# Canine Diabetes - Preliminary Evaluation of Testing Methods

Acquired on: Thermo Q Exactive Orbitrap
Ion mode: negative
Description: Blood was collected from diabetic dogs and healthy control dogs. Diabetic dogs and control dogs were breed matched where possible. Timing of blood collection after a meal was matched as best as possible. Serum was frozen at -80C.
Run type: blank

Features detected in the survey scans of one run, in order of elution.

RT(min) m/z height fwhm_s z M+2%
15.48 214.073 2.9e4 2 - -
15.48 166.062 2.9e4 3 - -
15.48 132.040 2.9e4 2 - -
15.48 123.020 2.8e4 2 - -
15.48 159.031 2.8e4 1 - -
15.48 152.047 2.4e4 2 - -
15.49 124.028 3.8e4 3 - -
15.49 116.795 7.0e4 2 - -
15.51 221.800 3.4e4 1 - -
15.51 210.078 3.2e4 2 - -
15.51 132.020 2.9e4 1 - -
15.51 108.057 2.8e4 2 - -
15.51 839.598 2.8e4 2 - -
15.51 93.028 2.6e4 2 - -
15.53 201.906 4.1e4 30 - -
15.53 112.999 9.4e4 3 - -
15.53 133.041 4.4e4 1 - -
15.53 198.078 4.9e4 1 - -
15.53 161.083 3.5e4 1 - -
15.53 288.837 2.8e4 5 - -
15.53 146.055 2.5e4 1 - -
15.53 777.549 2.4e4 2 - -
15.54 215.858 2.7e4 3 - -
15.54 922.578 7.4e4 146 - -
15.55 843.551 3.6e4 5 - -
15.55 818.539 2.9e4 2 - -
15.55 90.980 3.2e4 4 - -
15.55 121.905 2.5e4 4 - -
15.56 116.963 1.4e5 3 - -
15.56 117.060 7.8e4 2 - -
15.56 144.057 7.4e4 1 - -
15.56 164.047 6.9e4 1 - -
15.56 202.073 5.4e4 1 - -
15.56 177.078 5.4e4 1 - -
15.56 189.078 5.2e4 1 - -
15.56 187.062 4.7e4 1 - -
15.56 169.052 4.7e4 4 - -
15.56 141.021 4.4e4 1 - -
15.56 108.057 3.9e4 1 - -
15.56 146.055 3.8e4 1 - -
15.56 160.052 3.6e4 1 - -
15.56 135.057 3.5e4 2 - -
15.56 185.083 3.4e4 1 - -
15.56 117.029 3.2e4 2 - -
15.56 135.068 3.1e4 1 - -
15.56 159.031 3.1e4 1 - -
15.56 214.073 3.0e4 1 - -
15.56 166.062 2.9e4 1 - -
15.57 218.986 2.6e4 1 - -
15.57 533.181 2.9e4 1 - -
15.58 116.795 7.0e4 4 - -
15.58 123.020 3.0e4 6 - -
15.58 165.078 3.3e4 3 - -
15.58 116.962 1.6e5 12 - -
15.58 161.083 4.5e4 3 - -
15.58 200.094 2.4e4 2 - -
15.59 173.047 4.9e4 3 - -
15.59 213.089 3.8e4 2 - -
15.59 210.078 3.1e4 2 - -
15.59 154.062 2.9e4 2 - -
15.59 121.060 2.9e4 1 - -
15.59 156.031 2.5e4 2 - -
15.60 155.036 6.5e4 4 - -
15.60 121.004 3.3e4 7 - -
15.60 117.061 8.2e4 4 - -
15.60 108.057 3.5e4 3 - -
15.60 110.044 3.2e4 5 - -
15.60 161.914 3.1e4 11 - -
15.60 140.047 4.6e4 3 - -
15.60 93.009 3.5e4 2 - -
15.60 216.089 3.0e4 4 - -
15.60 126.031 2.8e4 3 - -
15.61 108.936 2.8e4 2 - -
15.61 141.021 4.6e4 2 - -
15.61 170.047 4.0e4 3 - -
15.61 196.063 3.5e4 2 - -
15.61 146.047 2.8e4 3 - -
15.61 164.066 2.7e4 1 - -
15.61 211.074 2.5e4 3 - -
15.62 116.798 5.9e4 6 - -
15.63 112.999 9.4e4 3 - -
15.63 839.598 3.1e4 6 - -
15.64 88.004 2.9e4 2 - -
15.64 173.083 5.6e4 2 - -
15.64 80.025 5.0e4 2 - -
15.64 147.031 3.8e4 4 - -
15.64 141.021 3.8e4 1 - -
15.64 167.037 3.3e4 4 - -
15.65 184.063 6.9e4 2 - -
15.65 170.047 5.3e4 1 - -
15.65 146.036 3.7e4 1 - -
15.65 182.047 3.4e4 4 - -
15.65 196.063 3.4e4 2 - -
15.65 112.052 3.3e4 7 - -
15.65 132.040 2.8e4 2 - -
15.65 199.074 2.5e4 4 - -
15.65 144.032 2.9e4 3 - -
15.66 191.094 2.5e4 3 - -
15.66 155.036 7.3e4 3 - -
15.66 169.052 5.0e4 3 - -
